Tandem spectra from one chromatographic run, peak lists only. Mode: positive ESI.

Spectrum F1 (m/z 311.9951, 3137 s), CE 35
(177.1179,13)
(204.0194,32)
(210.1391,11)
(244.0362,21)
(245.0817,13)
(246.0427,100)
(247.0538,36)
(248.0191,32)
(267.9217,22)
(268.9780,16)
(269.9268,55)
(281.9906,62)
(283.0689,33)
(284.0258,74)

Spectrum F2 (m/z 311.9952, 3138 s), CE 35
(177.0628,12)
(204.0317,36)
(209.2672,11)
(244.0375,22)
(245.0581,13)
(246.1037,100)
(247.1417,43)
(248.0714,30)
(267.9434,23)
(268.8896,16)
(269.9108,50)
(281.9677,74)
(283.0009,32)
(283.9882,85)

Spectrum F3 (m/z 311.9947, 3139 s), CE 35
(177.1182,12)
(204.0378,41)
(209.1200,13)
(244.0556,27)
(245.1361,16)
(246.0572,100)
(247.0453,44)
(248.0297,31)
(267.9247,26)
(269.1523,29)
(270.0312,51)
(281.9687,75)
(282.9675,34)
(283.9478,94)

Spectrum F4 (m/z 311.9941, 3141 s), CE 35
(204.0269,37)
(210.1190,13)
(211.1216,12)
(244.0148,21)
(245.0364,15)
(246.0816,100)
(247.1422,51)
(248.0720,34)
(267.9145,20)
(268.9594,22)
(269.9385,67)
(281.9606,66)
(283.0742,42)
(284.0237,100)

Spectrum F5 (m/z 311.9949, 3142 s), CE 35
(204.0571,26)
(205.9789,14)
(244.1463,12)
(245.0694,13)
(246.0872,84)
(247.1526,42)
(248.0492,40)
(267.9599,14)
(268.9804,19)
(269.9628,63)
(281.9846,35)
(283.0436,40)
(283.9856,100)
(285.0852,16)

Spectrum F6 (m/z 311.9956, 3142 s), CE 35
(203.9863,32)
(206.0840,14)
(244.0625,18)
(245.1503,17)
(246.0349,100)
(247.0925,51)
(248.0961,42)
(267.8859,14)
(269.0028,24)
(269.9410,70)
(282.0061,45)
(283.0565,42)
(284.0053,100)
(285.1243,15)

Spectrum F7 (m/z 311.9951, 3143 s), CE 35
(176.9637,13)
(204.1292,28)
(209.0772,12)
(211.1721,12)
(244.1209,13)
(246.0442,96)
(247.0435,49)
(248.0607,39)
(267.9780,14)
(269.1063,29)
(269.9562,56)
(281.9539,40)
(283.0291,43)
(284.0098,100)

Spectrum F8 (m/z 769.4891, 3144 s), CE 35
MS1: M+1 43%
(491.2373,100)
(492.2256,23)
(519.2908,38)
(520.2581,11)

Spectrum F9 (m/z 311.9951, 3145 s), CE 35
(204.0872,33)
(209.2140,11)
(244.0663,20)
(245.2709,22)
(246.0574,93)
(247.0549,51)
(248.0456,38)
(267.9409,20)
(268.9678,21)
(270.0540,64)
(282.0306,47)
(283.0536,46)
(284.0564,100)
(285.1207,17)

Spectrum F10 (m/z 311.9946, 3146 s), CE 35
(203.9989,36)
(211.0991,12)
(244.0327,18)
(245.1671,16)
(246.0355,90)
(247.0362,47)
(248.0309,40)
(267.9633,18)
(269.0460,25)
(269.9316,61)
(282.0218,39)
(283.0290,37)
(284.0131,100)
(285.0177,11)

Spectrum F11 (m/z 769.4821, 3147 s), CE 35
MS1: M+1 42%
(491.2475,100)
(492.2532,21)
(519.2685,41)
(520.3936,10)

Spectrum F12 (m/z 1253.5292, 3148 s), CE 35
(609.2251,100)

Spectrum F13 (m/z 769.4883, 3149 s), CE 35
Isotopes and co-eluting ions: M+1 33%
(491.2611,100)
(492.3282,22)
(519.3060,46)
(520.3602,10)

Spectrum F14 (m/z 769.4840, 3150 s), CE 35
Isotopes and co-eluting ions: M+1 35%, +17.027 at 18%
(491.2805,100)
(492.2478,25)
(519.2739,38)
(520.2827,9)

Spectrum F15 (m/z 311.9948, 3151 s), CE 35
(177.0730,11)
(204.1176,36)
(244.0785,18)
(245.0779,13)
(246.0661,96)
(247.0168,43)
(248.0117,35)
(267.9181,16)
(268.9824,19)
(270.0383,62)
(282.0386,47)
(283.0905,42)
(284.0193,100)
(285.0626,11)

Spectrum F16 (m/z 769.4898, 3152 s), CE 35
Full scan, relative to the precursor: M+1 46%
(491.2749,100)
(492.3011,23)
(519.2895,38)
(520.3531,9)

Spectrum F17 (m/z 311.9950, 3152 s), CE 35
(203.9679,31)
(243.9585,20)
(245.0603,13)
(246.0421,100)
(247.0370,45)
(248.0447,32)
(249.1609,11)
(267.9977,17)
(268.9946,20)
(269.9258,59)
(281.9942,50)
(283.0581,39)
(284.0782,92)
(285.0522,11)

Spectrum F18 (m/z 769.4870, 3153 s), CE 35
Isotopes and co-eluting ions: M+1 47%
(491.2966,100)
(492.3314,22)
(519.3247,40)
(520.3198,9)

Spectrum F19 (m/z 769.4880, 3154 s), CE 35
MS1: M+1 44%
(491.2804,100)
(492.3871,25)
(519.2777,44)
(520.3529,9)

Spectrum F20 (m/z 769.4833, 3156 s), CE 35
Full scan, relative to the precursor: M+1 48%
(491.2571,100)
(492.3611,17)
(519.2784,36)
(520.2462,11)

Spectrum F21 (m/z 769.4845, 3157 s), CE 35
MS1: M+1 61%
(491.2983,100)
(492.3637,25)
(519.3018,37)
(520.3071,11)

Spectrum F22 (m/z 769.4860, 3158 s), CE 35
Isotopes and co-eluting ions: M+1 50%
(491.2565,100)
(492.2493,25)
(519.2802,42)
(520.2990,10)

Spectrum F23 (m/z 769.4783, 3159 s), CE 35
(491.2482,100)
(492.4034,20)
(519.2931,41)
(520.3505,12)

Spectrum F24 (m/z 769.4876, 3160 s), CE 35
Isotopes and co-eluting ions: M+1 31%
(491.2551,100)
(492.3616,21)
(519.3085,39)
(520.3926,9)

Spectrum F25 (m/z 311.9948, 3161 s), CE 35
(177.1062,12)
(203.9695,37)
(210.0692,11)
(244.0140,16)
(245.2465,18)
(246.1034,100)
(247.1002,47)
(248.1041,29)
(267.9391,18)
(268.9384,22)
(269.8842,61)
(281.9574,52)
(282.9865,44)
(283.9867,94)

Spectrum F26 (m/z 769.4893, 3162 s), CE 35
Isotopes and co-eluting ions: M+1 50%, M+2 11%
(491.1888,100)
(492.2333,22)
(519.2445,37)
(520.3476,11)

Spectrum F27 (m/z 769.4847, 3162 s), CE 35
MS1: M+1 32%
(491.2572,100)
(492.3263,20)
(519.2764,40)
(520.2632,7)

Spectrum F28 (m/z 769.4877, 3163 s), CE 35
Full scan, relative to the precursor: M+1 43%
(491.2661,100)
(492.3352,21)
(519.2408,43)
(520.2718,12)

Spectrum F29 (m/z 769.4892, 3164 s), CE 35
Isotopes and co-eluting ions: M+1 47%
(491.2393,100)
(492.3225,17)
(519.2727,42)
(520.3174,9)

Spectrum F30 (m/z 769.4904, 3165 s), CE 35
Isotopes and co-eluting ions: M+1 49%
(491.2613,100)
(492.3302,23)
(519.3293,42)
(520.3421,11)

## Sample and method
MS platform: LTQ-FT (Thermo Fisher Scientific)
This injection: blank injection
Title: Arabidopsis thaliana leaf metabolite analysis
